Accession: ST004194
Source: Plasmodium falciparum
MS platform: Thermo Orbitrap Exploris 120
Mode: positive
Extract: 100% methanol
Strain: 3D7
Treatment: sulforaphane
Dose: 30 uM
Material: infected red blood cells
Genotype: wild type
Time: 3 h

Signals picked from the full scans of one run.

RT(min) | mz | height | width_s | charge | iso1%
8.72 | 855.727 | 4.7e5 | 13 | - | -
8.72 | 257.153 | 3.4e5 | 22 | - | -
8.72 | 813.547 | 2.6e5 | 33 | - | -
8.72 | 791.632 | 2.4e5 | 20 | - | -
8.72 | 133.099 | 2.4e5 | 12 | - | -
8.74 | 227.114 | 1.5e6 | 16 | - | -
8.74 | 684.383 | 4.9e5 | 6 | - | -
8.74 | 259.202 | 2.3e5 | 21 | - | -
8.77 | 212.101 | 6.1e5 | 8 | - | -
8.77 | 439.183 | 3.7e5 | 15 | - | -
8.77 | 129.102 | 3.2e5 | 38 | - | -
8.77 | 277.199 | 2.6e5 | 27 | - | -
8.79 | 234.077 | 1.9e6 | 18 | 1 | 9
8.79 | 250.051 | 7.8e5 | 18 | - | -
8.80 | 423.183 | 1.6e6 | 19 | 1 | 13
8.80 | 445.165 | 4.2e5 | 16 | - | -
8.80 | 788.544 | 3.5e5 | 42 | - | -
8.82 | 388.157 | 2.3e5 | 8 | - | -
8.83 | 227.183 | 4.1e5 | 25 | - | -
8.85 | 418.291 | 7.7e5 | 33 | - | -
8.85 | 212.090 | 7.2e5 | 11 | - | -
8.85 | 340.249 | 5.6e5 | 7 | 2 | 46
8.85 | 184.064 | 5.3e5 | 11 | - | -
8.85 | 225.131 | 4.8e5 | 43 | - | -
8.85 | 515.225 | 4.1e5 | 12 | - | -
8.85 | 428.276 | 3.8e5 | 24 | - | -
8.85 | 223.093 | 3.0e5 | 32 | - | -
8.85 | 164.092 | 2.9e5 | 18 | - | -
8.85 | 315.159 | 2.7e5 | 22 | - | -
8.85 | 192.104 | 2.3e5 | 9 | - | -
8.86 | 133.032 | 2.2e6 | 11 | - | -
8.86 | 162.112 | 2.0e6 | 11 | 1 | 9
8.86 | 174.112 | 1.5e6 | 12 | 1 | 10
8.86 | 112.087 | 1.3e6 | 29 | - | -
8.86 | 398.196 | 8.8e5 | 14 | - | -
8.86 | 894.420 | 8.2e5 | 13 | 1 | 46
8.86 | 245.186 | 7.7e5 | 37 | - | -
8.86 | 195.123 | 3.2e5 | 36 | - | -
8.86 | 179.035 | 2.9e5 | 32 | - | -
8.86 | 361.146 | 2.7e5 | 10 | - | -
